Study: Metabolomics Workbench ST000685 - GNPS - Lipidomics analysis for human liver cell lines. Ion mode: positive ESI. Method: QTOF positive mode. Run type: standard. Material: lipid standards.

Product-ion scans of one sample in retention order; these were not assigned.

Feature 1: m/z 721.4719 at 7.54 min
451.218 (5)  579.534 (5)  580.538 (72)  721.480 (100)

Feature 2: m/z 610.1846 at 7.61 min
149.022 (2)  221.081 (9)  266.999 (10)  281.049 (7)  283.262 (8)  285.012 (3)  311.260 (5)  311.286 (2)  313.278 (4)  326.966 (4)  339.287 (16)  355.069 (52)  400.982 (5)  497.270 (4)  498.268 (6)  575.499 (25)  577.139 (2)  593.521 (3)  610.184 (100)

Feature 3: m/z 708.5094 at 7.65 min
495.264 (17)  551.330 (14)  607.391 (34)  663.451 (54)  708.511 (100)

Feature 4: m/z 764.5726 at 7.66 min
102.127 (30)  184.072 (51)  185.075 (14)  186.076 (6)  579.534 (100)  663.455 (9)

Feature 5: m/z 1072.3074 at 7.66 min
221.084 (1)  223.062 (1)  266.998 (1)  281.051 (4)  297.080 (1)  299.060 (1)  341.017 (4)  355.070 (17)  359.027 (1)  371.101 (18)  415.038 (1)  429.088 (12)  445.121 (12)  503.107 (6)  519.138 (2)  577.122 (2)  799.183 (1)  1021.249 (1)  1037.271 (12)  1072.309 (100)

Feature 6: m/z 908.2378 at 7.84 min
223.064 (2)  266.998 (2)  281.051 (5)  285.007 (1)  297.082 (2)  299.063 (3)  341.017 (7)  355.070 (20)  371.100 (25)  429.089 (11)  445.120 (15)  519.142 (1)  792.547 (2)  908.242 (100)

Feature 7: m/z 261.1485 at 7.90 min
54.992 (11)  98.975 (100)  99.979 (46)  139.999 (19)  141.006 (11)  159.035 (9)  160.033 (16)  177.044 (7)  178.048 (5)  200.999 (5)  242.974 (11)

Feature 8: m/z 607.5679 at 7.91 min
57.071 (1)  81.074 (1)  109.102 (1)  383.148 (1)  439.202 (2)  495.273 (3)  530.889 (1)  551.331 (1)  605.617 (3)  607.568 (100)

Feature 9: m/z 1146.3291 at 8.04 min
221.083 (1)  223.063 (1)  266.997 (1)  281.050 (3)  297.083 (1)  299.062 (1)  341.017 (3)  355.069 (13)  359.028 (1)  371.100 (14)  415.037 (1)  429.087 (13)  445.119 (10)  503.106 (4)  519.138 (2)  577.125 (1)  889.239 (1)  1095.267 (1)  1111.291 (11)  1142.619 (1)  1146.328 (100)

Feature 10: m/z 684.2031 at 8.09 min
147.065 (1)  207.031 (2)  221.083 (4)  225.041 (1)  266.998 (2)  281.051 (3)  295.103 (1)  341.017 (15)  355.069 (12)  359.028 (3)  400.984 (2)  429.088 (29)  489.054 (1)  684.203 (100)

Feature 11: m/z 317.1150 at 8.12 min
86.099 (5)  98.974 (9)  196.918 (11)  214.955 (3)  215.104 (8)  238.869 (4)  256.965 (73)  258.246 (5)  258.988 (6)  274.974 (17)  292.989 (4)  298.892 (4)  299.157 (3)  317.116 (100)

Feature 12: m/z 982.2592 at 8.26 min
223.062 (1)  266.998 (2)  281.050 (4)  297.081 (2)  299.062 (1)  341.016 (4)  355.069 (17)  359.027 (1)  371.100 (20)  429.087 (9)  445.119 (13)  503.108 (2)  519.138 (3)  982.257 (100)

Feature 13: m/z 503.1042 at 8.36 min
147.065 (12)  149.043 (5)  221.086 (5)  265.020 (9)  281.050 (90)  299.061 (23)  326.964 (11)  338.964 (6)  341.018 (10)  415.036 (23)  420.968 (8)  503.106 (100)

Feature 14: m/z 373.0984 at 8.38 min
73.048 (13)  266.996 (15)  267.998 (6)  268.995 (43)  269.980 (5)  271.940 (34)  283.047 (13)  285.020 (5)  286.894 (5)  287.007 (9)  289.953 (10)  314.924 (14)  341.033 (6)  354.831 (4)  355.073 (27)  357.067 (100)  373.102 (53)

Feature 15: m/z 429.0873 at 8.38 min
73.045 (16)  88.115 (10)  102.128 (7)  165.088 (7)  295.210 (6)  309.051 (3)  309.274 (3)  310.281 (22)  327.224 (5)  341.013 (6)  341.030 (16)  343.220 (9)  368.798 (3)  368.957 (7)  368.976 (33)  371.172 (15)  386.871 (13)  415.924 (10)  429.088 (100)

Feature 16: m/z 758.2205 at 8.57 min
147.065 (2)  149.044 (1)  207.031 (1)  221.084 (4)  266.998 (1)  281.051 (17)  295.103 (1)  299.061 (4)  326.966 (1)  341.018 (8)  355.070 (6)  359.028 (2)  415.036 (7)  429.089 (11)  503.107 (15)  741.195 (1)  755.780 (1)  758.223 (100)

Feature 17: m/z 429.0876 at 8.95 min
88.110 (5)  129.055 (6)  147.062 (7)  149.042 (7)  165.089 (8)  186.120 (7)  280.918 (7)  295.187 (5)  296.296 (7)  301.148 (5)  308.952 (15)  309.173 (5)  309.276 (12)  310.280 (21)  311.121 (9)  324.992 (21)  326.972 (12)  334.861 (5)  341.017 (44)  359.039 (5)  368.886 (10)  368.938 (8)  371.154 (5)  371.162 (6)  385.173 (5)  388.215 (5)  411.281 (14)  429.091 (100)

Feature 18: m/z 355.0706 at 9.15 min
73.048 (14)  91.054 (4)  199.070 (2)  222.933 (3)  229.040 (5)  234.901 (6)  234.916 (4)  250.969 (12)  252.925 (6)  265.055 (2)  266.997 (47)  268.976 (10)  285.011 (17)  294.182 (2)  294.857 (4)  294.923 (5)  295.184 (2)  318.818 (3)  355.069 (100)

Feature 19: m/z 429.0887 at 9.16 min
73.046 (7)  147.063 (10)  149.042 (4)  165.089 (5)  225.042 (8)  283.916 (2)  308.980 (5)  310.283 (13)  324.989 (14)  325.000 (3)  326.960 (5)  327.220 (5)  327.988 (7)  341.017 (36)  341.032 (15)  350.872 (5)  357.869 (13)  359.028 (39)  368.962 (2)  369.145 (9)  369.224 (7)  371.158 (13)  371.170 (4)  383.325 (4)  411.233 (6)  411.330 (14)  429.090 (100)

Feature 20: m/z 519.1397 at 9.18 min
147.066 (17)  149.043 (9)  221.084 (12)  281.051 (100)  299.061 (30)  326.968 (11)  341.016 (19)  398.999 (7)  415.035 (38)  417.318 (10)  501.424 (9)  503.106 (38)  519.137 (57)

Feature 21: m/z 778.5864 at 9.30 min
221.048 (12)  237.047 (5)  400.334 (2)  419.246 (5)  473.331 (16)  491.339 (13)  507.337 (3)  696.594 (13)  701.563 (2)  701.580 (6)  725.609 (4)  731.575 (3)  731.592 (3)  743.624 (59)  760.653 (4)  761.632 (20)  778.594 (100)

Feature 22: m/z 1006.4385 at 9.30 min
347.981 (11)  349.125 (15)  677.619 (28)  678.123 (21)  680.620 (64)  943.452 (16)  944.608 (48)  946.485 (16)  946.569 (8)  988.515 (33)  988.739 (25)  1006.436 (100)

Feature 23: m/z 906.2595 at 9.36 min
221.084 (4)  281.051 (4)  295.103 (1)  299.062 (1)  341.018 (4)  355.070 (14)  359.029 (1)  415.037 (1)  429.089 (20)  503.108 (2)  889.235 (1)  906.262 (100)

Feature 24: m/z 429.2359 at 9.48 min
88.114 (2)  102.130 (1)  207.040 (5)  265.046 (3)  295.193 (4)  341.013 (19)  359.028 (11)  429.239 (100)

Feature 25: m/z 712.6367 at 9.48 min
71.094 (2)  127.111 (3)  183.172 (3)  411.349 (30)  425.364 (6)  439.377 (49)  467.410 (32)  495.440 (43)  523.470 (36)  551.501 (10)  579.531 (13)  695.624 (3)  712.647 (100)

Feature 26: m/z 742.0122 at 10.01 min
576.847 (2)  577.852 (27)  659.929 (12)  723.706 (1)  742.007 (100)

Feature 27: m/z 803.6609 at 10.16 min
413.267 (16)  549.490 (2)  743.459 (21)  743.623 (2)  750.472 (1)  785.713 (1)  803.655 (100)

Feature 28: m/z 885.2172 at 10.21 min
579.825 (9)  580.829 (100)  581.836 (61)  582.839 (6)  612.887 (58)  613.892 (30)  885.216 (83)

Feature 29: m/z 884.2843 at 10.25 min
299.251 (3)  327.291 (4)  549.481 (3)  578.828 (5)  579.816 (19)  580.827 (33)  581.836 (17)  587.499 (5)  599.494 (13)  611.896 (23)  612.876 (3)  612.888 (11)  612.900 (3)  613.891 (6)  802.690 (18)  824.441 (6)  824.462 (6)  824.522 (15)  851.704 (45)  851.739 (2)  884.284 (100)

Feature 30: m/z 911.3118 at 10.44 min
605.845 (2)  606.848 (23)  607.855 (23)  608.862 (23)  609.868 (20)  610.874 (16)  611.880 (10)  612.886 (6)  613.896 (2)  911.313 (100)
